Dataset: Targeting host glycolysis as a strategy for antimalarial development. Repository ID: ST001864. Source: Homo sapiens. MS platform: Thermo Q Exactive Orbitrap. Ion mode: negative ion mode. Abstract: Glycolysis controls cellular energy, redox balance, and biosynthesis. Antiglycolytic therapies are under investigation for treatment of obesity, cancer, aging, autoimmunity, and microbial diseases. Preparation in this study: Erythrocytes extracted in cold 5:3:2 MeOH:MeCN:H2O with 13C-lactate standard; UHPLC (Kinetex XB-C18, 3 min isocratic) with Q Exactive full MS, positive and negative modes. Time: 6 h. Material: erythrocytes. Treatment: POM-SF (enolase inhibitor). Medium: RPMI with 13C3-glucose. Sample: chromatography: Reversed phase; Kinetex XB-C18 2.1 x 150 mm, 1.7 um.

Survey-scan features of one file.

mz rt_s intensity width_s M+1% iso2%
60.015 2 1.2e6 2 - -
68.012 5 1.5e6 6 - -
60.015 5 1.4e6 4 - -
65.997 7 2.7e5 4 - -
152.045 7 5.8e4 6 - -
60.016 10 1.4e6 3 - -
68.012 10 1.3e6 5 - -
85.003 10 7.7e5 7 - -
83.023 12 1.1e6 7 - -
98.023 12 6.2e5 6 - -
112.984 12 4.5e5 7 - -
118.925 12 2.5e4 19 - -
60.015 13 1.3e6 6 1 -
68.012 14 1.2e6 3 - -
91.028 16 9.1e4 5 - -
240.081 16 9.6e3 15 - -
68.012 18 1.4e6 4 - -
83.023 18 1.2e6 9 - -
85.003 18 7.7e5 4 - -
98.023 18 6.5e5 4 - -
65.997 18 2.8e5 15 - -
74.023 18 2.4e5 4 - -
60.015 19 1.3e6 7 - -
91.028 19 9.9e4 10 - -
287.008 19 1.2e4 19 - -
74.023 21 2.2e5 5 - -
136.050 21 8.4e4 5 - -
152.045 21 5.6e4 22 - -
85.003 22 7.8e5 5 - -
68.012 23 1.4e6 5 - -
73.039 23 9.2e3 36 - -
83.023 25 1.1e6 3 - -
167.056 25 1.0e4 24 - -
210.920 25 8.5e3 18 - -
60.015 26 1.5e6 13 1 -
112.984 26 5.3e5 16 - -
83.023 27 9.9e5 5 - -
91.028 29 1.0e5 10 - -
136.050 29 9.8e4 10 - -
68.012 29 1.4e6 5 - -
72.991 29 4.4e5 14 - -
61.019 29 1.7e4 8 - -
83.023 30 1.2e6 10 - -
75.007 30 7.7e5 17 - -
98.023 30 6.6e5 12 - -
65.997 30 2.9e5 11 - -
85.003 33 7.9e5 7 - -
98.023 33 6.6e5 9 - -
118.925 33 2.2e4 10 - -
112.984 33 5.3e5 9 - -
237.974 33 1.2e4 24 - -
142.013 33 9.0e3 19 - -
60.018 34 4.6e4 15 - -
147.029 34 9.3e3 11 - -
151.061 37 9.2e3 34 - -
165.066 37 8.8e3 33 - -
60.015 37 1.3e6 8 - -
75.007 37 7.3e5 6 - -
68.012 39 1.2e6 4 - -
187.071 39 8.5e3 46 - -
169.122 41 8.5e3 9 - -
205.072 41 8.3e3 17 - -
60.015 42 1.6e6 3 1 -
68.012 42 1.5e6 3 - -
83.023 42 1.3e6 9 - -
85.003 42 8.8e5 4 - -
98.023 42 7.6e5 8 - -
65.997 42 3.0e5 9 - -
74.023 42 2.6e5 9 - -
108.019 42 1.5e5 35 - -
91.028 42 1.1e5 13 - -
136.050 42 9.6e4 5 - -
302.984 42 2.7e4 35 - -
118.925 42 2.5e4 7 - -
299.006 43 1.1e4 23 - -
106.917 43 8.8e3 19 - -
60.015 45 1.4e6 2 - -
75.007 45 7.7e5 7 - -
60.015 46 1.5e6 4 - -
68.012 46 1.4e6 4 - -
72.991 46 4.4e5 19 - -
65.997 46 2.8e5 11 - -
136.050 46 9.6e4 14 - -
83.023 47 1.2e6 2 - -
106.039 47 1.9e5 22 - -
75.007 48 7.5e5 5 - -
164.034 48 8.7e3 22 - -
134.023 48 8.7e3 35 - -
167.056 50 8.7e3 11 - -
74.023 52 2.3e5 9 - -
60.015 52 1.4e6 8 - -
60.987 52 9.6e3 59 - -
61.988 53 8.3e3 7 - -
83.023 56 1.2e6 8 - -
85.003 56 7.7e5 9 - -
98.023 56 6.8e5 11 - -
369.925 56 8.7e3 19 - -
137.053 56 8.7e3 52 - -
60.015 56 1.3e6 3 - -
83.023 57 9.5e5 4 - -
